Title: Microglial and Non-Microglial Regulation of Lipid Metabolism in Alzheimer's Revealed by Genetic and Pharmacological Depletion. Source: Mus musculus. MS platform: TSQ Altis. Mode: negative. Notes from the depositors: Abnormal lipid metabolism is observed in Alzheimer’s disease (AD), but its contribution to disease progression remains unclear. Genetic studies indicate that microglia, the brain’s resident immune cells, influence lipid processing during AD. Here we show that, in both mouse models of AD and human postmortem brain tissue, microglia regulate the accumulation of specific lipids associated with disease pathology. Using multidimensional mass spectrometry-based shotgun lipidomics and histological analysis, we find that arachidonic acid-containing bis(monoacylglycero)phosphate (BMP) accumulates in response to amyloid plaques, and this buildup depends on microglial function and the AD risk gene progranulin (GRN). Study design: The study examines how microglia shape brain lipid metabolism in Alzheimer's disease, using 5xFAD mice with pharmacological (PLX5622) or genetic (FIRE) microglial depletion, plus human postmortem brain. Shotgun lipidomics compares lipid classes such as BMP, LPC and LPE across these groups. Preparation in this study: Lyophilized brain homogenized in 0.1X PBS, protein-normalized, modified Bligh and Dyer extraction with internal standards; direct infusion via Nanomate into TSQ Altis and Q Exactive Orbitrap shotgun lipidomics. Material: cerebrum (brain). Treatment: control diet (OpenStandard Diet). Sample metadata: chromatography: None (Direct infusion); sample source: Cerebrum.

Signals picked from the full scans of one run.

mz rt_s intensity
873.4 28 4.0e4
940.8 28 3.9e4
939.3 28 3.1e4
603.0 29 8.8e4
758.3 29 7.4e4
755.5 29 6.1e4
825.0 29 5.6e4
733.6 29 4.7e4
902.2 29 4.5e4
972.3 29 4.4e4
660.9 30 8.1e4
723.5 30 7.8e4
784.9 30 6.5e4
741.1 30 6.0e4
634.3 30 5.2e4
777.2 30 5.1e4
963.0 30 5.0e4
692.1 30 4.9e4
931.1 30 3.6e4
673.7 30 8.0e4
605.5 30 7.9e4
714.1 30 7.2e4
674.9 30 5.9e4
720.5 30 5.7e4
939.9 30 5.6e4
908.9 30 5.0e4
823.6 31 6.7e4
659.6 31 6.3e4
683.3 31 6.0e4
860.7 31 5.5e4
814.0 31 5.4e4
936.0 31 5.3e4
937.7 31 4.9e4
829.5 31 4.8e4
879.0 31 4.4e4
999.4 31 4.1e4
906.2 31 3.8e4
971.4 31 3.5e4
734.1 32 6.9e4
819.9 32 6.6e4
